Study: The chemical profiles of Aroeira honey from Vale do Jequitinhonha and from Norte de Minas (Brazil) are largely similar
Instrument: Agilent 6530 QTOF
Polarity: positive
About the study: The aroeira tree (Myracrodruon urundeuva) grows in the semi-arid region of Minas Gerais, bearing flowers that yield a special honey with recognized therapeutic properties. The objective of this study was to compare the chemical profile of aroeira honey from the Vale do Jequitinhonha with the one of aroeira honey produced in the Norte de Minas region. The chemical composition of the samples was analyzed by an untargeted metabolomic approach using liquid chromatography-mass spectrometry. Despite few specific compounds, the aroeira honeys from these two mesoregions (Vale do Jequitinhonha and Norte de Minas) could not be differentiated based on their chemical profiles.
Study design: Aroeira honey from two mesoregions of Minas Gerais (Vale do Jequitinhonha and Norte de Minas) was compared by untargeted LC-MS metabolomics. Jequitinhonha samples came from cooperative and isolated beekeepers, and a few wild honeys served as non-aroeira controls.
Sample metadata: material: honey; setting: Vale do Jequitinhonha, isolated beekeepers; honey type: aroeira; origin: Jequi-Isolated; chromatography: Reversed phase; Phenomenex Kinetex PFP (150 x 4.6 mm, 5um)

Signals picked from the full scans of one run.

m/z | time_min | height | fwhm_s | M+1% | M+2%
327.135 | 8.18 | 2.3e3 | 5 | - | -
334.109 | 8.18 | 1.4e3 | 8 | - | -
281.103 | 8.18 | 9.6e2 | 4 | - | -
565.269 | 8.19 | 1.3e3 | 3 | - | -
152.979 | 8.20 | 1.3e3 | 4 | - | -
170.997 | 8.20 | 1.2e3 | 14 | - | -
279.133 | 8.21 | 2.1e3 | 3 | - | -
451.169 | 8.21 | 1.7e3 | 3 | - | -
107.071 | 8.21 | 1.6e3 | 3 | - | -
141.004 | 8.21 | 9.7e2 | 25 | - | -
216.979 | 8.21 | 9.4e2 | 3 | - | -
127.076 | 8.21 | 9.3e2 | 5 | - | -
371.168 | 8.21 | 3.3e3 | 4 | - | -
148.076 | 8.21 | 1.2e3 | 5 | - | -
393.298 | 8.22 | 1.7e3 | 28 | - | -
105.033 | 8.22 | 9.4e2 | 11 | - | -
225.111 | 8.23 | 3.2e3 | 8 | - | -
186.149 | 8.23 | 1.9e3 | 9 | - | -
126.949 | 8.23 | 9.6e2 | 24 | - | -
114.066 | 8.23 | 9.3e2 | 10 | - | -
133.928 | 8.24 | 1.7e3 | 23 | - | -
347.122 | 8.24 | 1.4e3 | 10 | - | -
194.119 | 8.24 | 1.2e3 | 12 | - | -
329.172 | 8.25 | 1.6e3 | 41 | - | -
279.158 | 8.25 | 1.5e3 | 15 | - | -
332.115 | 8.25 | 1.5e3 | 8 | - | -
127.073 | 8.25 | 1.2e3 | 23 | - | -
382.149 | 8.25 | 1.1e3 | 33 | - | -
102.945 | 8.26 | 8.9e2 | 23 | - | -
303.136 | 8.26 | 2.6e3 | 6 | 23 | -
179.068 | 8.26 | 1.4e3 | 11 | - | -
162.056 | 8.26 | 1.3e3 | 6 | - | -
134.942 | 8.26 | 1.1e3 | 25 | - | -
183.097 | 8.26 | 8.9e2 | 12 | - | -
124.041 | 8.26 | 8.9e2 | 10 | - | -
114.092 | 8.27 | 3.6e3 | 25 | - | -
188.071 | 8.27 | 3.5e3 | 7 | - | -
165.065 | 8.27 | 2.3e3 | 3 | - | -
321.146 | 8.27 | 2.1e3 | 8 | - | -
218.066 | 8.27 | 1.5e3 | 6 | - | -
140.957 | 8.27 | 1.3e3 | 12 | - | -
213.064 | 8.27 | 1.2e3 | 3 | - | -
158.154 | 8.27 | 9.5e2 | 7 | - | -
207.113 | 8.28 | 1.9e3 | 5 | - | -
156.080 | 8.28 | 1.1e3 | 12 | - | -
132.044 | 8.28 | 9.0e2 | 7 | - | -
290.113 | 8.29 | 1.8e3 | 4 | - | -
276.123 | 8.29 | 1.4e3 | 8 | - | -
259.080 | 8.29 | 1.2e3 | 9 | - | -
207.035 | 8.29 | 1.1e3 | 6 | - | -
313.122 | 8.29 | 9.4e2 | 8 | - | -
150.112 | 8.29 | 9.2e2 | 11 | - | -
415.159 | 8.29 | 8.8e2 | 3 | - | -
135.044 | 8.30 | 1.9e3 | 5 | - | -
162.112 | 8.30 | 1.0e3 | 21 | - | -
234.150 | 8.30 | 9.3e2 | 11 | - | -
122.969 | 8.31 | 1.0e3 | 43 | - | -
923.014 | 8.32 | 2.7e3 | 57 | - | -
149.060 | 8.32 | 1.6e3 | 7 | - | -
315.155 | 8.32 | 1.2e3 | 7 | - | -
353.300 | 8.32 | 8.8e2 | 11 | - | -
174.075 | 8.32 | 9.4e2 | 7 | - | -
410.136 | 8.33 | 2.2e3 | 4 | - | -
287.110 | 8.33 | 8.9e2 | 5 | - | -
267.074 | 8.34 | 1.3e3 | 3 | - | -
227.082 | 8.34 | 1.2e3 | 5 | - | -
371.164 | 8.35 | 9.9e2 | 3 | - | -
259.077 | 8.36 | 9.8e2 | 8 | - | -
360.103 | 8.37 | 1.2e3 | 5 | - | -
272.186 | 8.37 | 1.2e3 | 7 | - | -
265.022 | 8.37 | 1.1e3 | 7 | - | -
429.242 | 8.37 | 9.1e2 | 16 | - | -
345.144 | 8.37 | 3.6e3 | 4 | 19 | -
121.029 | 8.37 | 2.6e3 | 13 | - | -
217.105 | 8.37 | 1.2e3 | 4 | - | -
304.131 | 8.38 | 2.6e3 | 5 | - | -
109.073 | 8.39 | 1.2e3 | 5 | - | -
140.958 | 8.39 | 1.0e3 | 5 | - | -
225.114 | 8.40 | 9.0e2 | 4 | - | -
319.129 | 8.41 | 1.4e3 | 5 | - | -
120.956 | 8.41 | 1.2e3 | 7 | - | -
321.124 | 8.42 | 2.5e3 | 5 | - | -
355.187 | 8.42 | 2.2e3 | 5 | - | -
199.088 | 8.42 | 1.3e3 | 6 | - | -
185.109 | 8.42 | 1.1e3 | 14 | - | -
186.149 | 8.42 | 1.1e3 | 6 | - | -
283.177 | 8.42 | 2.0e3 | 6 | - | -
357.101 | 8.42 | 1.3e3 | 4 | - | -
279.131 | 8.42 | 1.2e3 | 4 | - | -
137.964 | 8.42 | 1.1e3 | 12 | - | -
389.176 | 8.43 | 1.3e3 | 4 | - | -
227.175 | 8.43 | 1.0e3 | 6 | - | -
105.070 | 8.44 | 1.6e3 | 6 | - | -
105.034 | 8.44 | 1.2e3 | 9 | - | -
207.030 | 8.45 | 9.2e2 | 10 | - | -
499.143 | 8.46 | 3.6e3 | 4 | 24 | -
170.996 | 8.46 | 1.2e3 | 19 | - | -
223.062 | 8.46 | 9.7e2 | 16 | - | -
152.903 | 8.47 | 1.4e3 | 31 | - | -
376.103 | 8.47 | 1.1e3 | 4 | - | -
231.121 | 8.47 | 9.9e2 | 5 | - | -
127.039 | 8.48 | 1.3e3 | 6 | - | -
116.071 | 8.48 | 1.1e3 | 6 | - | -
302.105 | 8.48 | 1.1e3 | 4 | - | -
347.090 | 8.48 | 1.0e3 | 9 | - | -
419.316 | 8.48 | 9.3e2 | 6 | - | -
217.103 | 8.48 | 1.6e3 | 8 | - | -
265.024 | 8.48 | 1.2e3 | 6 | - | -
225.109 | 8.48 | 1.0e3 | 5 | - | -
507.263 | 8.48 | 9.8e2 | 6 | - | -
353.303 | 8.48 | 9.8e2 | 5 | - | -
161.060 | 8.49 | 1.6e3 | 32 | - | -
167.035 | 8.49 | 1.1e3 | 3 | - | -
279.134 | 8.49 | 1.1e3 | 4 | - | -
138.965 | 8.49 | 1.1e3 | 36 | - | -
237.088 | 8.50 | 1.1e3 | 3 | - | -
109.069 | 8.50 | 8.8e2 | 6 | - | -
240.079 | 8.51 | 1.2e3 | 3 | - | -
216.980 | 8.51 | 9.4e2 | 16 | - | -
114.950 | 8.51 | 9.1e2 | 13 | - | -
287.110 | 8.52 | 1.8e3 | 6 | - | -
229.100 | 8.52 | 1.5e3 | 3 | - | -
107.049 | 8.52 | 9.5e2 | 4 | - | -
109.077 | 8.52 | 9.0e2 | 7 | - | -
245.096 | 8.53 | 1.9e3 | 10 | - | -
325.120 | 8.53 | 1.8e3 | 5 | - | -
297.241 | 8.53 | 1.8e3 | 67 | - | -
303.143 | 8.53 | 1.3e3 | 11 | - | -
217.107 | 8.53 | 1.2e3 | 8 | - | -
234.150 | 8.53 | 1.2e3 | 15 | - | -
337.140 | 8.53 | 9.9e2 | 3 | - | -
171.056 | 8.53 | 2.4e3 | 3 | - | -
214.087 | 8.53 | 2.1e3 | 2 | - | -
324.146 | 8.53 | 1.9e3 | 3 | - | -
128.049 | 8.53 | 1.6e3 | 4 | - | -
169.076 | 8.54 | 1.4e3 | 4 | - | -
273.182 | 8.54 | 1.1e3 | 10 | - | -
255.271 | 8.54 | 1.0e3 | 8 | - | -
141.000 | 8.54 | 9.7e2 | 3 | - | -
275.050 | 8.55 | 2.5e3 | 13 | - | -
263.140 | 8.56 | 1.2e3 | 3 | - | -
136.113 | 8.57 | 1.3e3 | 10 | - | -
127.056 | 8.57 | 1.2e3 | 4 | - | -
479.169 | 8.58 | 1.9e3 | 3 | - | -
161.106 | 8.59 | 1.7e3 | 5 | - | -
265.026 | 8.59 | 1.3e3 | 6 | - | -
329.079 | 8.59 | 1.2e3 | 4 | - | -
227.080 | 8.59 | 3.2e3 | 5 | - | -
365.107 | 8.59 | 1.2e3 | 20 | - | -
399.125 | 8.59 | 1.2e3 | 5 | - | -
301.002 | 8.59 | 1.1e3 | 4 | - | -
538.150 | 8.59 | 9.6e2 | 4 | - | -
111.091 | 8.59 | 9.5e2 | 6 | - | -
289.120 | 8.60 | 3.2e3 | 4 | - | -
447.133 | 8.60 | 1.4e3 | 3 | - | -
341.023 | 8.60 | 1.1e3 | 4 | - | -
162.112 | 8.60 | 1.0e3 | 7 | - | -
103.055 | 8.60 | 9.7e2 | 8 | - | -
373.184 | 8.61 | 2.6e3 | 7 | 14 | -
261.130 | 8.61 | 1.6e3 | 10 | - | -
116.932 | 8.61 | 1.3e3 | 15 | - | -
297.031 | 8.61 | 1.3e3 | 12 | - | -
425.144 | 8.61 | 1.2e3 | 3 | - | -
126.948 | 8.62 | 1.0e3 | 8 | - | -
109.074 | 8.62 | 9.2e2 | 4 | - | -
245.101 | 8.62 | 9.1e2 | 6 | - | -
132.045 | 8.62 | 9.0e2 | 8 | - | -
353.123 | 8.63 | 2.2e3 | 4 | - | -
441.802 | 8.63 | 1.5e3 | 30 | - | -
121.084 | 8.63 | 1.4e3 | 6 | - | -
533.221 | 8.63 | 1.0e3 | 5 | - | -
244.097 | 8.64 | 1.5e3 | 7 | - | -
109.029 | 8.64 | 1.1e3 | 8 | - | -
216.979 | 8.64 | 1.0e3 | 7 | - | -
318.115 | 8.65 | 1.2e3 | 6 | - | -
204.889 | 8.65 | 9.5e2 | 9 | - | -
347.124 | 8.66 | 1.8e3 | 26 | - | -
148.076 | 8.66 | 1.1e3 | 4 | - | -
244.939 | 8.67 | 1.3e3 | 4 | - | -
310.126 | 8.67 | 1.2e3 | 8 | - | -
245.097 | 8.67 | 9.4e2 | 4 | - | -
406.136 | 8.67 | 9.3e2 | 3 | - | -
287.107 | 8.68 | 1.8e3 | 6 | - | -
267.120 | 8.68 | 9.7e2 | 3 | - | -
405.160 | 8.68 | 8.9e2 | 6 | - | -
405.166 | 8.69 | 1.5e3 | 5 | - | -
126.969 | 8.69 | 1.5e3 | 4 | - | -
293.150 | 8.69 | 1.0e3 | 3 | - | -
166.088 | 8.69 | 1.5e3 | 5 | - | -
137.061 | 8.69 | 9.0e2 | 3 | - | -
445.796 | 8.70 | 2.1e3 | 55 | - | -
134.894 | 8.70 | 1.1e3 | 15 | - | -
311.141 | 8.70 | 1.0e3 | 9 | - | -
104.108 | 8.70 | 9.3e2 | 8 | - | -
223.063 | 8.71 | 1.0e3 | 17 | - | -
353.307 | 8.71 | 9.5e2 | 5 | - | -
527.182 | 8.71 | 8.8e2 | 4 | - | -
158.060 | 8.72 | 2.6e3 | 4 | - | -
217.106 | 8.73 | 1.2e3 | 8 | - | -
144.102 | 8.73 | 1.0e3 | 13 | - | -
